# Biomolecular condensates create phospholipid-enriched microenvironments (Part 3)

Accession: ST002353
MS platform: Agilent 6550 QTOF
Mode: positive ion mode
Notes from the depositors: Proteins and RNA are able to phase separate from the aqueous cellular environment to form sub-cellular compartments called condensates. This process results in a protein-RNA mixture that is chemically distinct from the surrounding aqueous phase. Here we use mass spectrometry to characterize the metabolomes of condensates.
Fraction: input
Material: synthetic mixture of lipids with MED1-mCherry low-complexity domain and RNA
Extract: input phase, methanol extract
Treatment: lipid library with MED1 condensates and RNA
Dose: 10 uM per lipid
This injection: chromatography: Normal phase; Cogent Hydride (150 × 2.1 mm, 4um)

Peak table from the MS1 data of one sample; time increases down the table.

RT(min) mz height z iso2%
7.85 253.129 2.7e4 - -
7.85 224.120 2.3e4 - -
7.87 270.155 2.0e4 - -
7.90 198.149 1.9e4 - -
7.90 952.173 1.7e4 - -
8.00 436.267 2.5e4 - -
8.00 403.246 2.1e4 - -
8.00 419.241 1.4e4 - -
8.07 352.055 1.2e4 - -
8.08 179.020 2.1e4 - -
8.08 561.092 1.5e4 - -
8.10 378.124 1.9e4 - -
8.10 272.187 1.5e4 - -
8.12 403.085 2.7e4 - -
8.13 230.064 3.1e4 - -
8.13 102.055 2.6e4 - -
8.15 89.071 2.0e4 - -
8.15 144.066 1.4e4 - -
8.18 226.190 1.5e4 - -
8.20 132.102 2.6e4 - -
8.20 733.519 2.2e4 2 -
8.23 291.264 1.6e4 - -
8.23 630.155 1.3e4 - -
8.23 222.149 1.2e4 - -
8.27 240.233 1.6e4 - -
8.28 314.182 3.0e4 - -
8.31 283.226 1.1e4 - -
8.35 766.134 1.2e4 - -
8.36 764.136 3.0e4 - -
8.36 393.058 1.6e4 - -
8.38 343.112 1.7e4 - -
8.40 102.091 2.5e4 - -
8.40 790.632 2.4e4 1 -
8.40 425.289 2.0e4 - -
8.40 177.088 1.8e4 - -
8.40 168.102 1.5e4 - -
8.40 297.241 1.2e4 - -
8.40 249.185 1.1e4 - -
8.40 271.226 1.0e4 - -
8.41 376.210 2.7e4 - -
8.41 153.064 1.3e4 - -
8.41 359.184 1.1e4 - -
8.43 264.196 1.4e4 - -
8.45 214.033 3.1e4 - -
8.46 192.051 3.0e4 - -
8.48 755.533 1.6e4 2 -
8.51 249.109 1.3e4 - -
8.53 262.129 2.8e4 - -
8.53 129.066 1.6e4 - -
8.55 171.138 1.2e4 - -
8.56 173.056 1.7e4 - -
8.56 355.294 1.5e4 - -
8.58 791.562 2.6e4 2 -
8.58 280.190 1.3e4 - -
8.60 238.116 2.4e4 - -
8.60 209.158 2.3e4 - -
8.60 283.263 1.3e4 - -
8.61 282.120 2.9e4 - -
8.63 213.185 2.3e4 - -
8.63 279.161 2.0e4 - -
8.63 269.248 1.8e4 - -
8.63 415.213 1.5e4 - -
8.63 255.193 1.4e4 - -
8.63 278.182 1.3e4 - -
8.63 297.241 1.3e4 - -
8.63 283.226 1.2e4 - -
8.63 168.102 1.1e4 - -
8.64 321.315 2.3e4 - -
8.64 121.051 2.3e4 - -
8.64 354.231 2.0e4 - -
8.64 291.266 1.8e4 - -
8.64 199.169 1.7e4 - -
8.64 326.203 1.6e4 - -
8.64 241.182 1.5e4 - -
8.64 338.342 1.5e4 - -
8.64 585.430 1.4e4 - -
8.64 342.229 1.3e4 - -
8.64 149.060 1.3e4 - -
8.66 236.165 2.5e4 - -
8.66 227.200 2.3e4 - -
8.66 196.170 2.2e4 - -
8.66 209.119 2.1e4 - -
8.66 255.232 2.0e4 - -
8.66 263.234 1.9e4 - -
8.66 307.300 1.7e4 - -
8.66 165.055 1.5e4 - -
8.66 284.295 1.3e4 - -
8.66 239.155 1.3e4 - -
8.66 249.185 1.2e4 - -
8.66 252.240 1.2e4 - -
8.66 250.144 1.1e4 - -
8.68 237.222 2.9e4 - -
8.68 149.022 2.5e4 - -
8.68 196.134 1.5e4 - -
8.68 212.169 1.1e4 - -
8.68 583.415 1.1e4 - -
8.70 775.594 1.9e4 - -
8.70 312.217 1.8e4 - -
8.70 254.175 1.5e4 - -
8.70 277.252 1.4e4 - -
